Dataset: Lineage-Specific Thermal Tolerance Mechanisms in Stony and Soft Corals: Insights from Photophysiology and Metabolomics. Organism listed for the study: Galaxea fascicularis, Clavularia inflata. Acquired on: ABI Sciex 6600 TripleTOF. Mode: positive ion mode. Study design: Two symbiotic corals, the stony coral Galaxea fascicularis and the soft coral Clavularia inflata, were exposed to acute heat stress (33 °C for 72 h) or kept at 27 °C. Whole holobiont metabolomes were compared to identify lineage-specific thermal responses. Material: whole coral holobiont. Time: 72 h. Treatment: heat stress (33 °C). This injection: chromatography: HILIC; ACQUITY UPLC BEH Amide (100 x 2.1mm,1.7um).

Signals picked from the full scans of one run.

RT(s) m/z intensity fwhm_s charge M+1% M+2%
106 584.380 1.2e6 11 - - -
107 403.284 8.9e6 6 1 27 -
107 582.364 3.5e6 7 1 34 -
107 102.091 3.4e6 20 - - -
107 85.511 2.0e6 5 - - -
107 175.050 1.5e6 50 - - -
107 110.060 1.2e6 92 - - -
107 818.555 1.1e6 27 - - -
107 190.097 1.0e6 5 - - -
107 554.366 9.9e5 5 - - -
107 111.075 8.9e5 9 - - -
107 805.590 8.5e5 17 - - -
107 822.585 5.5e6 24 1 49 -
107 294.279 3.3e6 7 - - -
107 311.237 2.3e6 7 - - -
107 587.319 1.9e6 7 - - -
107 85.051 1.8e6 69 - - -
107 791.575 1.7e6 17 - - -
107 267.211 1.7e6 7 - - -
107 385.143 1.7e6 7 - - -
107 293.226 1.1e6 5 - - -
107 200.153 8.1e5 15 - - -
107 978.527 7.8e5 5 - - -
108 821.575 5.6e6 26 - - -
108 89.179 3.4e6 9 - - -
108 785.616 2.0e6 31 - - -
108 824.653 9.8e5 8 - - -
109 74.060 4.0e6 57 - - -
109 801.509 2.7e6 21 - - -
109 574.396 1.2e6 22 - - -
109 451.234 1.0e6 5 - - -
109 850.603 1.0e6 10 - - -
109 552.447 9.5e5 4 - - -
109 193.108 9.4e5 29 - - -
109 162.066 8.7e5 23 - - -
109 269.226 8.2e5 7 - - -
109 819.607 2.8e6 32 - - -
109 556.348 2.5e6 7 1 41 -
109 561.304 2.3e6 5 - - -
109 98.079 9.8e5 27 - - -
109 149.071 9.4e5 5 - - -
110 377.269 1.0e7 7 1 31 -
110 790.573 3.2e6 18 - - -
110 285.221 3.2e6 7 - - -
110 809.626 2.3e6 24 - - -
110 298.274 2.2e6 7 - - -
110 790.619 1.6e6 19 - - -
110 630.420 1.3e6 22 - - -
110 801.482 8.7e5 3 - - -
111 124.087 1.3e7 20 - - -
111 280.263 6.6e6 5 1 19 -
111 88.954 4.9e6 22 - - -
111 245.226 2.2e6 7 - - -
111 786.589 2.2e6 16 - - -
111 939.548 1.7e6 8 - - -
111 136.062 1.4e6 12 - - -
111 811.601 5.0e6 19 - - -
111 800.505 4.2e6 20 - - -
111 260.113 4.0e6 8 - - -
111 263.237 3.6e6 6 - - -
111 183.117 2.1e6 7 - - -
111 201.164 1.2e6 13 - - -
111 345.336 1.2e6 4 - - -
111 177.127 8.9e5 5 - - -
112 98.071 1.2e7 52 - - -
112 363.253 2.7e6 8 - - -
112 337.274 2.2e6 6 - - -
112 109.101 1.9e6 7 - - -
112 157.101 1.9e6 8 - - -
112 173.096 1.5e6 7 - - -
112 107.086 1.3e6 12 - - -
112 791.621 1.1e6 13 - - -
112 780.516 1.1e6 3 - - -
112 143.086 1.0e6 5 - - -
112 149.096 9.7e5 4 - - -
113 772.572 8.9e6 17 1 58 -
113 515.319 5.0e6 7 1 31 -
113 542.333 4.2e6 7 1 28 -
113 955.541 4.0e6 10 1 81 41
113 796.584 3.4e6 7 - - -
113 187.148 3.1e6 5 - - -
113 95.086 2.9e6 9 - - -
113 282.120 2.8e6 6 - - -
113 794.650 2.7e6 6 1 60 -
113 169.101 2.6e6 7 - - -
113 782.570 2.6e6 11 1 45 -
113 511.290 2.5e6 7 - - -
113 551.262 2.5e6 7 - - -
113 121.101 1.9e6 5 - - -
113 201.127 1.3e6 8 - - -
113 534.364 1.3e6 5 - - -
113 163.112 1.3e6 6 - - -
113 862.570 1.2e6 19 - - -
113 355.284 1.2e6 7 - - -
113 231.211 1.2e6 7 - - -
113 229.195 1.3e7 7 1 20 -
113 810.598 1.0e7 20 - - -
113 604.566 9.5e6 8 1 47 -
113 493.280 8.0e6 7 1 34 -
113 353.270 7.8e6 7 1 27 -
